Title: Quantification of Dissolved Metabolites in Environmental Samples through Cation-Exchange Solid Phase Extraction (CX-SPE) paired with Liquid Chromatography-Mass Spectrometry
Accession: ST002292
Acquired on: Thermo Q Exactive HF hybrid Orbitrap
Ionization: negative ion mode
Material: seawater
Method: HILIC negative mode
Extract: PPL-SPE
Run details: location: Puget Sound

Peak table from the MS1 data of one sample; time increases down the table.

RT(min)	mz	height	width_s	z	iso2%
1.37	131.043	4.4e4	16	-	-
1.39	251.096	9.0e4	5	-	-
1.39	195.139	7.2e4	6	-	-
1.39	127.075	4.1e4	14	-	-
1.40	236.105	7.3e4	4	-	-
1.40	200.173	6.6e4	20	-	-
1.40	221.154	6.4e4	14	-	-
1.40	287.096	6.0e4	4	-	-
1.40	133.065	5.4e4	82	-	-
1.42	309.171	2.7e5	9	-	-
1.42	322.875	6.0e4	5	-	-
1.42	378.865	5.1e4	6	-	-
1.44	244.964	1.1e5	7	-	-
1.44	185.154	7.6e4	9	-	-
1.44	207.139	5.4e4	5	-	-
1.45	242.966	1.4e5	6	-	-
1.45	229.063	6.5e4	12	-	-
1.45	332.896	4.9e4	4	-	-
1.47	336.873	1.4e5	7	-	-
1.47	310.939	7.7e4	5	-	-
1.47	303.090	6.8e4	11	-	-
1.47	308.941	6.7e4	6	-	-
1.48	253.145	2.9e5	9	1	-
1.48	334.875	2.8e5	6	-	-
1.48	332.877	1.5e5	7	-	-
1.48	294.843	1.2e5	7	-	-
1.48	300.972	9.5e4	6	-	-
1.48	243.160	7.2e4	8	-	-
1.48	227.165	6.4e4	5	-	-
1.48	459.203	5.6e4	8	-	-
1.48	258.980	4.8e4	5	-	-
1.48	391.104	4.3e4	9	-	-
1.48	377.197	4.0e4	8	-	-
1.50	254.966	2.3e5	7	-	-
1.50	187.133	2.2e5	7	-	-
1.50	256.964	2.1e5	7	-	-
1.50	209.154	1.4e5	8	-	-
1.50	275.060	1.3e5	6	-	-
1.50	209.095	1.0e5	8	-	-
1.50	419.172	9.4e4	40	-	-
1.50	253.087	9.2e4	5	-	-
1.50	350.870	7.9e4	4	-	-
1.50	271.155	7.7e4	8	-	-
1.50	433.151	7.5e4	10	-	-
1.50	292.846	5.9e4	5	-	-
1.50	61.003	5.9e4	15	-	-
1.51	384.791	2.8e5	7	-	-
1.51	386.789	2.2e5	7	-	-
1.51	229.145	2.0e5	9	-	-
1.51	255.160	1.1e5	8	-	-
1.51	340.801	9.7e4	5	-	-
1.51	255.079	9.0e4	5	-	-
1.51	279.161	7.0e4	9	-	-
1.51	258.839	6.0e4	6	-	-
1.51	285.171	5.9e4	8	-	-
1.51	380.144	5.7e4	12	-	-
1.53	167.053	1.3e5	16	-	-
1.53	388.787	1.0e5	6	-	-
1.53	382.793	9.8e4	4	-	-
1.53	342.799	8.0e4	7	-	-
1.53	170.081	6.3e4	4	-	-
1.55	333.135	2.3e5	26	-	-
1.55	377.125	1.7e5	27	-	-
1.55	346.739	1.6e5	8	-	-
1.55	302.789	1.4e5	6	-	-
1.55	331.156	1.2e5	24	-	-
1.55	331.119	1.1e5	28	-	-
1.55	403.140	8.7e4	31	-	-
1.55	449.182	7.2e4	22	-	-
1.55	447.166	5.5e4	18	-	-
1.55	407.208	4.4e4	5	-	-
1.56	363.145	3.2e5	32	-	-
1.56	349.130	3.0e5	35	1	-
1.56	335.150	3.0e5	27	-	-
1.56	221.082	2.9e5	7	-	-
1.56	321.135	2.7e5	30	-	-
1.56	241.145	2.4e5	10	-	-
1.56	377.161	2.3e5	31	-	-
1.56	361.166	2.0e5	22	-	-
1.56	116.933	1.7e5	129	-	-
1.56	318.862	1.4e5	5	-	-
1.56	257.140	1.4e5	31	-	-
1.56	348.736	1.3e5	7	-	-
1.56	322.857	1.2e5	11	-	-
1.56	335.187	9.3e4	24	-	-
1.56	317.103	9.0e4	18	-	-
1.56	247.134	9.0e4	16	-	-
1.56	262.890	8.7e4	5	-	-
1.56	291.160	8.6e4	16	-	-
1.56	433.187	8.5e4	27	-	-
1.56	221.045	8.4e4	9	-	-
1.56	63.999	8.0e4	112	-	-
1.56	431.172	7.6e4	14	-	-
1.56	339.182	7.6e4	36	-	-
1.56	417.156	7.5e4	31	-	-
1.56	352.149	7.4e4	33	-	-
1.56	225.150	6.8e4	9	-	-
1.56	338.133	6.4e4	20	-	-
1.56	366.164	6.1e4	13	-	-
1.58	66.009	3.1e5	8	-	-
1.58	69.008	2.4e5	7	-	-
1.58	320.859	2.3e5	12	-	-
1.58	93.008	2.0e5	26	-	-
1.58	108.019	1.8e5	11	-	-
1.58	149.046	1.6e5	12	-	-
1.58	123.067	1.5e5	12	-	-
1.58	161.082	1.5e5	26	-	-
1.58	121.040	1.4e5	12	-	-
1.58	165.077	1.3e5	4	-	-
1.58	161.046	1.1e5	23	-	-
1.58	200.094	1.1e5	27	-	-
1.58	214.935	9.4e4	4	-	-
1.58	108.039	8.9e4	8	-	-
1.58	389.125	8.7e4	30	-	-
1.58	164.046	7.8e4	10	-	-
1.58	437.182	7.5e4	17	-	-
1.58	323.186	6.9e4	8	-	-
1.58	375.109	6.9e4	20	-	-
1.58	227.182	6.8e4	12	-	-
1.58	183.138	6.6e4	9	-	-
1.58	207.139	6.3e4	7	-	-
1.58	359.114	6.2e4	15	-	-
1.58	324.154	6.0e4	6	-	-
1.60	186.078	2.9e5	8	-	-
1.60	175.062	2.1e5	8	-	-
1.60	141.000	1.9e5	32	-	-
1.60	116.024	1.7e5	26	-	-
1.60	198.078	1.7e5	21	-	-
1.60	160.051	1.3e5	31	-	-
1.60	211.280	1.1e5	22	-	-
1.60	216.089	1.1e5	11	-	-
1.60	212.874	1.0e5	22	-	-
1.60	191.093	9.2e4	11	-	-
1.60	146.035	9.2e4	30	-	-
1.60	119.024	9.0e4	12	-	-
1.60	228.089	8.3e4	16	-	-
1.60	345.171	7.9e4	19	-	-
1.60	405.119	7.7e4	20	-	-
1.60	158.046	7.4e4	12	-	-
1.60	373.130	7.3e4	30	-	-
1.60	123.901	7.2e4	59	-	-
1.60	373.166	6.2e4	19	-	-
1.60	304.846	5.9e4	4	-	-
1.61	281.140	2.9e5	30	-	-
1.61	61.017	2.9e5	8	-	-
1.61	211.134	2.3e5	11	-	-
1.61	319.155	2.1e5	17	-	-
1.61	277.156	1.7e5	7	-	-
1.61	156.066	1.5e5	7	-	-
1.61	295.155	1.4e5	31	-	-
1.61	359.150	1.2e5	26	-	-
1.61	306.844	1.2e5	11	-	-
1.61	211.912	1.2e5	7	-	-
1.61	215.165	8.9e4	6	-	-
1.61	381.192	8.1e4	33	-	-
1.61	387.145	8.1e4	19	-	-
1.61	181.050	7.8e4	10	-	-
1.61	371.172	7.3e4	7	-	-
1.61	397.187	7.2e4	8	-	-
1.61	259.119	6.9e4	18	-	-
1.61	212.235	6.6e4	12	-	-
1.61	303.160	6.4e4	7	-	-
1.63	177.055	2.1e5	8	-	-
1.63	361.130	1.7e5	31	-	-
1.63	317.140	1.3e5	19	-	-
1.63	391.177	1.3e5	30	-	-
1.63	389.161	1.2e5	28	-	-
1.63	148.112	9.1e4	14	-	-
1.63	249.150	8.0e4	13	-	-
1.64	163.076	2.4e5	8	-	-
1.64	347.150	2.2e5	25	-	-
1.64	291.124	1.9e5	25	-	-
1.64	263.093	1.7e5	35	-	-
1.64	363.182	1.5e5	26	-	-
1.64	321.171	1.5e5	19	-	-
1.64	167.107	1.4e5	21	-	-
1.64	212.018	1.2e5	19	-	-
1.64	379.104	1.2e5	16	-	-
1.64	212.134	1.0e5	10	-	-
1.64	421.187	9.4e4	36	-	-
1.64	183.004	9.1e4	9	-	-
1.64	419.136	9.1e4	15	-	-
1.64	289.109	9.0e4	22	-	-
1.64	333.099	9.0e4	24	-	-
1.64	317.125	7.3e4	13	-	-
1.64	230.948	7.0e4	4	-	-
1.64	119.034	5.0e4	10	-	-
1.66	351.145	3.4e5	39	-	-
1.66	307.119	3.4e5	30	-	-
1.66	293.104	3.2e5	28	-	-
1.66	337.166	2.4e5	30	-	-
1.66	349.166	2.3e5	33	-	-
1.66	225.113	2.3e5	27	-	-
1.66	269.140	2.2e5	14	-	-
1.66	263.129	2.2e5	17	-	-
1.66	358.757	2.0e5	6	-	-
1.66	249.114	1.9e5	21	-	-
1.66	319.119	1.8e5	24	-	-
1.66	379.177	1.8e5	29	-	-
1.66	391.140	1.7e5	28	-	-
